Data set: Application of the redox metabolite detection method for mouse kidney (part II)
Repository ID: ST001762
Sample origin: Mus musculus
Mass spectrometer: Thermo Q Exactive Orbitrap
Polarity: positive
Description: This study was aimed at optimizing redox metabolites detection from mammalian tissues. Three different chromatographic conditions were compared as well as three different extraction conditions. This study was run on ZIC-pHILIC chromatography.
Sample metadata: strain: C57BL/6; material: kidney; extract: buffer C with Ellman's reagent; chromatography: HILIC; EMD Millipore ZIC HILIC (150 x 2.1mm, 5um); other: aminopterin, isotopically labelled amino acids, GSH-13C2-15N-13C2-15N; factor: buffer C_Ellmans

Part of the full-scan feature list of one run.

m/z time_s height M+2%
659.671 847 1.3e5 -
779.427 847 1.3e5 -
147.119 847 1.1e5 -
291.023 847 1.0e5 -
363.046 847 8.3e4 -
331.016 847 8.1e4 -
359.164 847 8.0e4 -
203.070 847 7.9e4 -
991.867 849 1.8e5 -
991.616 850 2.5e5 -
933.582 850 2.4e5 -
793.595 850 1.0e5 -
933.522 852 2.6e5 -
991.992 852 9.5e4 -
755.852 853 1.6e5 -
933.172 853 1.4e5 -
835.417 853 1.3e5 -
705.055 853 1.3e5 -
755.757 853 9.9e4 -
247.178 853 9.3e4 -
835.046 853 8.1e4 -
793.543 855 1.5e5 -
835.309 855 1.4e5 -
793.445 855 1.3e5 -
705.305 855 1.2e5 -
755.808 855 1.1e5 -
755.662 855 1.1e5 -
835.363 855 1.0e5 -
147.119 855 8.4e4 -
123.594 856 2.7e5 -
881.771 856 1.6e5 -
835.202 856 1.1e5 -
755.710 856 1.1e5 -
881.492 856 1.0e5 -
835.098 856 8.3e4 -
991.739 858 3.4e5 -
835.257 858 1.8e5 -
992.053 858 8.4e4 -
721.450 858 8.2e4 -
218.186 859 3.6e5 -
835.152 861 9.8e4 -
755.901 864 9.8e4 -
705.138 865 9.5e4 -
991.992 867 1.1e5 -
255.097 870 8.1e5 -
175.110 873 1.9e5 -
138.074 877 2.2e5 -
881.604 877 1.6e5 -
175.127 880 3.1e5 -
70.065 880 1.3e5 -
175.056 880 9.6e4 -
176.116 883 7.5e5 -
430.001 883 1.3e5 -
881.826 883 9.9e4 -
158.092 885 2.3e5 -
116.071 885 1.5e5 -
197.101 886 5.1e5 -
219.083 886 2.1e5 -
175.111 889 4.1e5 -
130.097 889 1.7e5 -
70.065 889 1.5e5 -
184.124 891 1.7e5 -
175.058 891 8.6e4 -
175.128 894 2.6e5 -
933.346 895 8.0e4 -
184.889 898 1.1e5 -
732.377 898 8.6e4 -
162.907 904 1.2e5 -
252.163 907 1.2e5 -
881.550 916 8.1e4 -
189.134 925 2.3e5 -
339.264 930 3.2e5 -
139.123 985 7.5e5 -
120.102 1004 5.5e5 -
452.881 1021 7.8e4 -
375.937 1031 8.8e4 -
275.207 1033 1.5e5 -
139.123 1051 8.6e5 -
96.957 1051 1.2e5 -
181.939 1072 1.0e5 -
311.945 1075 1.3e5 -
139.123 1078 8.7e5 -
197.017 1078 1.3e5 -
233.967 1079 2.9e5 -
352.921 1084 1.0e5 -
250.994 1084 8.8e4 -
346.982 1087 1.5e5 -
297.960 1087 1.1e5 -
378.900 1093 1.1e5 -
257.967 1096 1.4e5 -
351.937 1097 2.7e5 -
155.990 1102 1.0e5 -
234.181 1114 2.9e5 -
374.903 1115 3.4e5 -
174.001 1117 2.2e5 -
340.916 1121 9.5e4 -
198.001 1126 2.0e5 -
273.960 1127 2.8e5 -
274.944 1127 2.3e5 -
136.950 1133 1.5e5 -
196.967 1133 1.2e5 -
422.864 1133 1.2e5 -
296.926 1138 3.3e5 -
418.893 1138 1.2e5 -
378.874 1138 9.1e4 -
162.929 1142 3.4e5 -
186.944 1145 9.0e4 -
362.897 1147 2.0e5 -
406.887 1147 7.9e4 -
202.921 1148 5.0e5 -
268.893 1148 3.2e5 -
218.949 1148 2.4e5 -
186.912 1148 9.9e4 -
284.920 1150 9.5e4 -
226.904 1150 8.7e4 -
366.869 1150 7.9e4 -
308.885 1151 2.6e5 -
374.857 1153 2.4e5 -
250.051 1153 1.4e5 -
306.902 1153 7.8e4 -
546.793 1154 1.7e5 -
480.821 1154 1.2e5 -
414.850 1156 1.7e5 -
312.907 1156 1.2e5 -
286.928 1156 1.2e5 -
484.844 1157 1.0e5 -
586.786 1159 8.3e4 -
378.879 1160 1.3e5 -
584.799 1160 9.7e4 -
531.815 1162 1.0e5 -
444.851 1162 9.5e4 -
128.948 1162 8.8e4 -
128.948 1163 1.4e5 -
466.841 1165 1.1e5 -
128.948 1169 2.2e5 -
234.077 1171 3.4e5 -
316.188 1171 1.6e5 -
519.839 1171 9.4e4 -
623.829 1172 2.0e5 -
813.776 1172 1.9e5 -
561.829 1172 1.2e5 -
866.758 1172 9.9e4 -
711.756 1172 8.6e4 -
551.812 1174 9.7e4 -
804.758 1175 2.8e5 -
581.838 1175 1.7e5 -
709.784 1175 1.2e5 -
398.885 1175 1.1e5 -
793.766 1175 1.0e5 -
487.841 1175 8.8e4 -
870.703 1175 8.5e4 -
128.914 1175 8.0e4 -
541.819 1177 2.2e5 -
612.838 1177 1.8e5 -
643.838 1177 1.8e5 -
634.820 1177 1.7e5 -
583.810 1177 1.1e5 -
855.766 1177 1.0e5 -
837.730 1177 8.6e4 -
738.812 1178 2.9e5 -
128.948 1178 2.9e5 -
954.685 1178 9.3e4 -
937.776 1178 8.3e4 -
939.749 1178 8.0e4 -
590.856 1178 7.9e4 -
716.830 1180 3.3e5 -
782.776 1180 2.6e5 -
906.776 1180 2.3e5 -
605.792 1180 1.3e5 -
948.767 1180 1.2e5 -
435.855 1180 1.1e5 -
169.949 1180 1.0e5 -
499.827 1180 1.0e5 -
908.748 1180 8.9e4 -
932.704 1180 8.5e4 -
678.769 1180 8.5e4 -
610.865 1180 8.4e4 -
424.864 1181 1.0e6 -
208.938 1181 5.4e5 -
636.793 1181 5.4e5 -
614.811 1181 5.3e5 -
658.774 1181 5.1e5 -
592.802 1181 3.6e5 -
665.820 1181 2.6e5 -
235.921 1181 2.6e5 -
780.803 1181 2.4e5 -
928.758 1181 1.9e5 -
769.812 1181 1.9e5 -
833.785 1181 1.9e5 -
749.803 1181 1.8e5 -
791.794 1181 1.7e5 -
128.958 1181 1.6e5 -
275.913 1181 1.6e5 -
212.032 1181 1.5e5 -
853.794 1181 1.4e5 -
128.960 1181 1.4e5 -
539.847 1181 1.4e5 -
687.802 1181 1.3e5 -
950.740 1181 1.1e5 -
815.748 1181 1.0e5 -
824.767 1181 9.8e4 -
700.768 1181 8.5e4 -
835.757 1181 8.3e4 -
157.083 1181 8.1e4 -
848.720 1181 7.8e4 -
570.847 1183 5.0e5 -
632.847 1183 3.6e5 -
548.865 1183 3.1e5 -
720.775 1183 3.1e5 -
358.918 1183 2.8e5 -
760.794 1183 2.3e5 -
212.936 1183 2.2e5 -
707.811 1183 2.1e5 -
685.829 1183 2.1e5 -
727.821 1183 2.1e5 -
844.775 1183 1.9e5 -
206.943 1183 1.5e5 -
603.820 1183 1.5e5 -
314.902 1183 1.4e5 -
771.784 1183 1.3e5 -
884.794 1183 1.2e5 -
729.794 1183 1.2e5 -
550.837 1183 1.2e5 -
917.767 1183 1.2e5 -
645.811 1183 1.2e5 -
625.787 1183 1.1e5 -
128.993 1183 8.7e4 -
762.767 1183 8.5e4 -
402.882 1184 1.0e6 -
530.829 1184 6.0e5 -
526.883 1184 5.3e5 -
464.883 1184 4.6e5 -
358.892 1184 3.6e5 -
764.738 1184 2.1e5 -
875.776 1184 1.7e5 -
236.922 1184 1.3e5 -
895.786 1184 1.1e5 -
559.856 1184 8.3e4 -
486.864 1186 5.4e5 -
508.847 1186 5.4e5 -
592.828 1186 5.0e5 -
140.971 1186 4.5e5 -
484.895 1186 2.9e5 -
822.794 1186 2.8e5 -
864.785 1186 1.9e5 -
674.838 1186 1.7e5 -
698.766 1186 1.6e5 -
800.812 1186 1.6e5 -
802.785 1186 1.4e5 -
166.975 1186 7.9e4 -
552.810 1187 1.1e6 -
486.838 1187 1.0e6 -
252.928 1187 8.0e5 -
380.900 1187 5.4e5 -
654.829 1187 4.9e5 -
676.811 1187 4.8e5 -
696.820 1187 2.2e5 -
180.964 1187 2.1e5 -
601.847 1187 1.9e5 -
811.803 1187 1.8e5 -
667.793 1187 1.5e5 -
886.767 1187 1.5e5 -
656.802 1187 1.4e5 -
276.914 1187 9.8e4 -
758.821 1187 9.8e4 -
897.758 1187 9.6e4 -
740.786 1187 9.1e4 -
698.793 1189 4.0e5 -
826.739 1189 2.0e5 -
718.803 1189 2.0e5 -
742.757 1189 1.6e5 -
959.758 1189 1.2e5 -
447.849 1189 1.1e5 -
594.802 1189 9.6e4 -
751.775 1189 9.4e4 -
625.801 1189 9.2e4 -
128.949 1193 1.9e5 -
693.815 1198 8.7e4 -
568.784 1199 2.7e5 -
608.802 1199 1.4e5 -
652.766 1199 1.2e5 -
692.785 1199 1.1e5 -
714.767 1199 1.0e5 -
736.750 1199 8.7e4 -
586.821 1199 8.5e4 -
396.848 1201 5.8e5 -
462.820 1201 4.3e5 -
502.812 1201 2.4e5 -
418.856 1201 1.9e5 -
440.839 1201 1.7e5 -
524.821 1201 1.4e5 -
546.803 1201 1.3e5 -
630.785 1201 1.3e5 -
674.748 1201 1.3e5 -
608.776 1201 1.3e5 -
502.838 1201 1.2e5 -
480.857 1201 1.0e5 -
670.803 1201 1.0e5 -
396.874 1201 9.8e4 -
224.912 1201 9.0e4 -
648.821 1201 8.5e4 -
754.785 1201 8.2e4 -
290.884 1202 1.0e6 -
356.856 1202 6.8e5 -
334.874 1202 3.6e5 -
312.892 1202 1.8e5 -
584.759 1202 1.5e5 -
268.902 1202 1.5e5 -
252.889 1202 1.3e5 -
542.857 1202 1.2e5 -
646.759 1202 8.3e4 -
668.741 1202 8.1e4 -
184.920 1204 1.1e6 -
478.794 1204 3.2e5 -
456.813 1204 1.3e5 -
518.787 1204 1.2e5 -
540.795 1204 9.6e4 -
686.777 1204 8.6e4 -
306.858 1205 7.2e5 -
372.830 1205 4.7e5 -
412.822 1205 3.5e5 -
350.848 1205 2.8e5 -
494.768 1205 2.5e5 -
434.830 1205 1.4e5 -
600.733 1205 1.0e5 -
558.831 1205 9.9e4 -
308.856 1205 9.8e4 -
534.761 1205 8.9e4 -
496.831 1205 8.4e4 -
266.865 1207 1.2e6 -
78.956 1207 8.8e5 -
428.796 1207 2.5e5 -
472.787 1207 1.1e5 -
616.707 1207 9.2e4 -
596.787 1207 8.1e4 -
200.894 1208 9.8e5 -
388.803 1208 3.1e5 -
366.822 1208 2.8e5 -
510.742 1208 1.8e5 -
268.863 1208 1.6e5 -
444.770 1208 1.6e5 -
328.866 1208 1.5e5 -
450.804 1208 1.3e5 -
156.945 1208 1.2e5 -
488.761 1208 1.1e5 -
512.804 1208 9.9e4 -
428.822 1208 9.4e4 -
574.805 1208 9.0e4 -
550.760 1208 8.5e4 -
80.954 1208 8.4e4 -
322.832 1210 5.2e5 -
284.837 1210 2.6e5 -
404.778 1210 2.5e5 -
526.716 1210 1.8e5 -
344.840 1210 1.7e5 -
202.892 1210 1.6e5 -
504.735 1210 1.4e5 -
590.779 1210 1.3e5 -
466.778 1210 1.3e5 -
324.830 1210 1.2e5 -
628.734 1210 1.1e5 -
566.734 1210 1.0e5 -
460.745 1210 1.0e5 -
612.761 1210 9.8e4 -
528.779 1210 8.8e4 -
282.839 1211 1.1e6 -
382.796 1211 3.0e5 -
444.796 1211 1.6e5 -
542.690 1211 1.2e5 -
238.891 1211 8.7e4 -
406.776 1211 8.1e4 -
338.806 1213 4.5e5 -
644.709 1213 1.5e5 -
606.753 1213 1.4e5 -
482.752 1213 1.4e5 -
544.753 1213 1.3e5 -
520.709 1213 1.2e5 -
340.804 1213 1.1e5 -
582.708 1213 9.6e4 -
384.793 1213 8.8e4 -
766.646 1213 8.1e4 -
420.751 1214 2.3e5 -
682.664 1214 8.9e4 49
782.620 1214 8.6e4 -
476.718 1214 7.9e4 -
744.664 1216 9.4e4 -
536.683 1217 1.4e5 -
558.664 1217 1.2e5 -
84.911 1219 9.9e4 -
574.638 1222 1.0e5 -
762.638 1222 8.3e4 -
587.691 1222 8.0e4 -
898.551 1225 8.6e4 -
538.681 1225 7.9e4 -
176.867 1226 1.2e5 -
176.868 1228 1.4e5 -
800.593 1228 8.8e4 -
645.656 1229 7.9e4 -
376.788 1231 1.1e6 -
96.928 1231 8.1e5 -
